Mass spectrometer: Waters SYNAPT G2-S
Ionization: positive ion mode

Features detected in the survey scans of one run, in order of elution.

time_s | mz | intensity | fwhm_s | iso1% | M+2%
620 | 702.471 | 7.2e2 | 6 | - | -
620 | 591.412 | 6.7e2 | 5 | - | -
620 | 782.487 | 6.2e2 | 6 | 69 | -
620 | 606.089 | 5.4e2 | 5 | - | -
620 | 620.400 | 5.2e2 | 18 | - | -
620 | 663.422 | 4.9e2 | 7 | - | -
620 | 690.144 | 4.8e2 | 6 | - | -
620 | 593.397 | 4.6e2 | 7 | - | -
621 | 750.009 | 3.0e3 | 8 | 76 | -
621 | 662.446 | 1.8e3 | 15 | - | -
621 | 727.989 | 1.3e3 | 4 | - | -
621 | 598.744 | 1.2e3 | 5 | - | -
621 | 774.503 | 1.1e3 | 19 | - | -
621 | 802.022 | 9.3e2 | 12 | 68 | -
621 | 727.469 | 4.9e2 | 6 | - | -
622 | 747.533 | 3.0e3 | 9 | 73 | -
622 | 769.545 | 2.9e3 | 9 | - | -
622 | 584.067 | 1.2e3 | 9 | 97 | -
622 | 842.591 | 1.2e3 | 8 | - | -
622 | 757.998 | 1.1e3 | 6 | 89 | -
622 | 662.939 | 1.0e3 | 9 | - | -
622 | 633.424 | 9.8e2 | 16 | - | -
622 | 662.115 | 9.0e2 | 16 | - | -
622 | 780.016 | 8.4e2 | 5 | - | -
622 | 720.474 | 8.4e2 | 4 | - | -
622 | 600.395 | 8.1e2 | 7 | - | -
622 | 669.460 | 6.8e2 | 12 | - | -
622 | 571.380 | 6.6e2 | 6 | - | -
622 | 763.515 | 6.5e2 | 8 | - | -
623 | 632.936 | 1.9e3 | 6 | 98 | -
623 | 630.460 | 1.6e3 | 8 | 74 | -
623 | 641.425 | 1.0e3 | 7 | - | -
623 | 752.484 | 1.0e3 | 7 | 51 | -
623 | 569.391 | 1.0e3 | 12 | 92 | -
623 | 660.462 | 1.0e3 | 10 | 75 | -
623 | 646.123 | 9.5e2 | 5 | - | -
623 | 115.964 | 7.5e2 | 84 | - | -
623 | 621.946 | 7.5e2 | 9 | 91 | -
623 | 633.940 | 7.5e2 | 4 | - | -
623 | 659.431 | 7.1e2 | 8 | - | -
